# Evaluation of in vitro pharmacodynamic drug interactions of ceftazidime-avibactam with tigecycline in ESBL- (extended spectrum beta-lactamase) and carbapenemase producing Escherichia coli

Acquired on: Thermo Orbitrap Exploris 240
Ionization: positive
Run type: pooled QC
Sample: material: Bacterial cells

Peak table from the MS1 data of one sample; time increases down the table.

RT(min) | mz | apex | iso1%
4.41 | 71.0684 | 6.0e5 | -
4.43 | 423.2600 | 3.2e6 | -
4.43 | 711.4753 | 1.8e6 | 52
4.43 | 181.0971 | 1.1e6 | -
4.44 | 243.1833 | 2.0e6 | -
4.44 | 212.0740 | 1.6e6 | -
4.44 | 559.3807 | 1.3e6 | -
4.44 | 562.3704 | 1.1e6 | -
4.44 | 508.2528 | 9.6e5 | -
4.44 | 714.4753 | 7.2e5 | -
4.44 | 620.3649 | 6.8e5 | -
4.44 | 613.3555 | 6.0e5 | -
4.46 | 225.1599 | 4.4e6 | 20
4.46 | 392.2179 | 2.4e6 | 22
4.46 | 433.2441 | 9.2e5 | -
4.46 | 229.1399 | 9.0e5 | -
4.47 | 173.1284 | 3.9e6 | 8
4.47 | 299.1599 | 1.0e6 | -
4.47 | 633.3963 | 7.7e5 | -
4.47 | 591.3527 | 7.6e5 | -
4.49 | 201.1233 | 5.1e6 | -
4.49 | 417.2165 | 2.3e6 | 20
4.49 | 358.2083 | 1.6e6 | -
4.49 | 221.0920 | 1.4e6 | -
4.49 | 173.1396 | 6.4e5 | -
4.49 | 297.1555 | 5.9e5 | -
4.50 | 663.4278 | 2.3e6 | 43
4.50 | 158.0963 | 2.2e6 | -
4.50 | 214.0863 | 2.0e6 | 17
4.52 | 72.0807 | 2.8e6 | -
4.52 | 297.1265 | 6.0e5 | -
4.53 | 473.2966 | 3.6e6 | 29
4.53 | 685.4094 | 6.8e5 | -
4.55 | 302.2072 | 1.8e6 | -
4.55 | 183.0916 | 6.3e5 | -
4.56 | 296.1624 | 6.6e5 | -
4.58 | 626.3751 | 2.9e6 | 35
4.58 | 287.1712 | 2.1e6 | -
4.58 | 74.0599 | 1.0e6 | -
4.58 | 130.0974 | 7.0e5 | -
4.58 | 732.4278 | 6.0e5 | -
4.60 | 106.0498 | 1.2e6 | -
4.61 | 166.0812 | 1.9e6 | -
4.61 | 264.1353 | 1.7e6 | -
4.61 | 136.0755 | 1.5e6 | -
4.61 | 278.1385 | 8.4e5 | -
4.63 | 103.0541 | 2.5e6 | -
4.63 | 589.3222 | 1.5e6 | 34
4.63 | 167.0833 | 1.4e6 | -
4.63 | 256.1655 | 6.0e5 | -
4.63 | 443.2500 | 6.0e5 | -
4.63 | 557.3650 | 5.8e5 | -
4.64 | 311.1024 | 5.8e6 | -
4.64 | 523.3121 | 3.1e6 | 35
4.64 | 295.1542 | 8.0e5 | -
4.64 | 355.2032 | 7.4e5 | -
4.64 | 539.2607 | 5.8e5 | -
4.66 | 132.0987 | 1.5e6 | -
4.66 | 136.0755 | 1.1e6 | -
4.66 | 263.1242 | 1.0e6 | -
4.66 | 333.1208 | 8.2e5 | -
4.66 | 666.3334 | 7.9e5 | -
4.67 | 557.2964 | 2.3e6 | 30
4.67 | 546.3493 | 2.3e6 | -
4.67 | 564.3386 | 1.6e6 | 39
4.67 | 596.3547 | 1.3e6 | -
4.67 | 104.0527 | 9.0e5 | -
4.67 | 358.1607 | 7.7e5 | -
4.69 | 370.1737 | 4.8e6 | 19
4.69 | 354.1997 | 3.2e6 | -
4.69 | 314.2072 | 2.6e6 | -
4.69 | 207.0875 | 1.6e6 | -
4.69 | 333.1442 | 1.3e6 | -
4.69 | 312.1057 | 9.9e5 | -
4.69 | 452.2501 | 7.9e5 | -
4.71 | 612.3054 | 1.4e6 | -
4.71 | 166.0932 | 1.2e6 | -
4.71 | 236.0916 | 7.5e5 | -
4.71 | 354.2134 | 6.2e5 | -
4.71 | 317.1467 | 5.9e5 | -
4.72 | 263.1502 | 5.6e6 | -
4.72 | 126.1008 | 3.4e6 | -
4.72 | 187.1440 | 3.1e6 | 13
4.72 | 600.3233 | 1.2e6 | 36
4.72 | 523.2393 | 1.1e6 | 34
4.72 | 193.1051 | 1.1e6 | -
4.72 | 471.2919 | 1.0e6 | -
4.72 | 595.2757 | 9.4e5 | -
4.72 | 355.2336 | 6.9e5 | -
4.74 | 168.0928 | 2.8e6 | -
4.74 | 263.1260 | 2.3e6 | -
4.74 | 263.1533 | 2.1e6 | -
4.74 | 288.1486 | 2.1e6 | -
4.74 | 171.1029 | 7.8e5 | -
4.75 | 537.2549 | 2.5e6 | 34
4.75 | 263.1957 | 2.3e6 | -
4.75 | 190.0861 | 2.0e6 | -
4.75 | 178.0862 | 1.3e6 | -
4.75 | 513.2678 | 5.8e5 | -
4.77 | 149.0596 | 7.1e6 | 14
